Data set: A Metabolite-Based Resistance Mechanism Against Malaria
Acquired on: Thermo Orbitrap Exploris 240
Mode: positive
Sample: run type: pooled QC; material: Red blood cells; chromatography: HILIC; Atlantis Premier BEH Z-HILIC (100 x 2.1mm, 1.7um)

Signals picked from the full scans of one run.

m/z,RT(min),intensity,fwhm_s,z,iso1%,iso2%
843.165,15.23,7.9e4,5,-,-,-
892.470,15.23,7.5e4,18,-,-,-
796.000,15.23,6.6e4,5,-,-,-
843.221,15.24,9.0e4,14,-,-,-
723.478,15.24,8.9e4,6,-,-,-
896.369,15.24,7.9e4,18,-,-,-
799.738,15.24,7.6e4,7,-,-,-
798.000,15.24,7.3e4,6,-,-,-
838.163,15.24,7.0e4,6,-,-,-
846.495,15.24,6.1e4,11,3,169,-
848.997,15.24,5.8e4,12,-,-,-
891.647,15.24,5.5e4,11,-,-,-
842.001,15.24,5.5e4,6,-,-,-
840.609,15.26,1.5e5,6,-,-,-
887.938,15.26,1.0e5,18,-,-,-
845.222,15.26,8.2e4,7,-,-,-
892.527,15.26,8.0e4,14,-,-,-
802.523,15.26,7.8e4,17,-,-,-
891.527,15.26,7.4e4,9,-,-,-
793.996,15.26,6.6e4,11,-,-,-
891.467,15.26,6.2e4,9,-,-,-
759.900,15.26,5.9e4,13,-,-,-
309.227,15.26,5.8e4,351,-,-,-
405.009,15.27,3.7e5,9,-,-,-
589.043,15.27,2.0e5,8,1,20,-
422.035,15.27,1.5e5,10,-,-,-
845.772,15.27,1.2e5,10,-,-,-
797.789,15.27,9.2e4,25,-,-,-
896.761,15.27,8.3e4,9,-,-,-
796.103,15.27,7.4e4,7,-,-,-
611.025,15.27,6.6e4,9,-,-,-
845.886,15.27,6.1e4,8,-,-,-
567.061,15.27,6.1e4,6,-,-,-
839.053,15.27,5.4e4,9,-,-,-
890.351,15.29,1.2e5,15,-,-,-
797.528,15.29,1.1e5,22,-,-,-
850.280,15.29,9.5e4,12,-,-,-
758.499,15.29,8.9e4,8,-,-,-
848.720,15.29,7.7e4,13,-,-,-
848.107,15.29,5.1e4,5,-,-,-
194.117,15.30,3.3e5,6,-,-,-
838.887,15.30,1.0e5,7,3,87,-
892.586,15.30,7.2e4,13,-,-,-
800.526,15.30,6.8e4,8,-,-,-
795.787,15.30,5.4e4,4,-,-,-
796.420,15.30,5.3e4,10,-,-,-
798.579,15.32,1.5e5,7,-,-,-
857.969,15.32,9.7e4,21,-,-,-
799.840,15.32,7.5e4,6,-,-,-
293.189,15.32,6.5e4,6,-,-,-
798.893,15.32,5.8e4,6,-,-,-
842.721,15.33,1.8e5,6,-,-,-
802.471,15.33,1.1e5,7,-,-,-
893.646,15.33,1.1e5,26,-,-,-
798.210,15.33,9.5e4,5,-,-,-
714.558,15.33,9.3e4,18,-,-,-
758.650,15.33,8.9e4,4,-,-,-
61.039,15.33,7.2e4,197,-,-,-
802.628,15.33,7.2e4,9,-,-,-
794.893,15.33,7.1e4,14,-,-,-
887.290,15.33,6.0e4,11,-,-,-
896.820,15.33,5.3e4,11,-,-,-
194.117,15.35,3.0e5,5,-,-,-
844.999,15.35,1.4e5,13,1,59,-
842.999,15.35,1.3e5,22,-,-,-
847.053,15.35,1.2e5,8,-,-,-
892.234,15.35,1.0e5,15,-,-,-
802.419,15.35,9.7e4,19,-,-,-
721.097,15.35,9.1e4,10,-,-,-
794.419,15.35,8.4e4,8,-,-,-
894.525,15.35,7.3e4,12,-,-,-
845.551,15.35,7.2e4,8,-,-,-
845.273,15.35,6.5e4,11,-,-,-
797.579,15.35,6.5e4,11,-,-,-
780.064,15.35,5.8e4,8,-,-,-
721.144,15.37,1.2e5,9,-,-,-
838.720,15.37,1.1e5,18,-,-,-
794.736,15.37,1.1e5,5,-,-,-
888.879,15.37,1.0e5,6,1,78,-
882.352,15.37,9.0e4,9,-,-,-
251.185,15.37,8.1e4,347,-,-,-
760.248,15.37,6.1e4,9,-,-,-
848.775,15.37,5.2e4,9,-,-,-
798.474,15.38,2.0e5,6,-,-,-
757.100,15.38,1.8e5,18,-,-,-
723.240,15.38,1.8e5,12,-,-,-
800.156,15.38,1.2e5,6,-,-,-
844.219,15.38,1.1e5,13,-,-,-
802.207,15.38,8.6e4,16,-,-,-
892.760,15.38,7.4e4,4,-,-,-
845.496,15.38,6.7e4,11,2,127,-
846.998,15.40,1.4e5,6,1,51,-
802.365,15.40,1.3e5,7,-,-,-
843.056,15.40,1.1e5,15,-,-,-
802.313,15.40,8.8e4,27,-,-,-
850.223,15.40,8.2e4,28,-,-,-
846.609,15.40,7.4e4,23,-,-,-
888.054,15.40,6.2e4,12,-,-,-
846.552,15.40,6.0e4,10,-,-,-
162.967,15.40,5.4e4,53,-,-,-
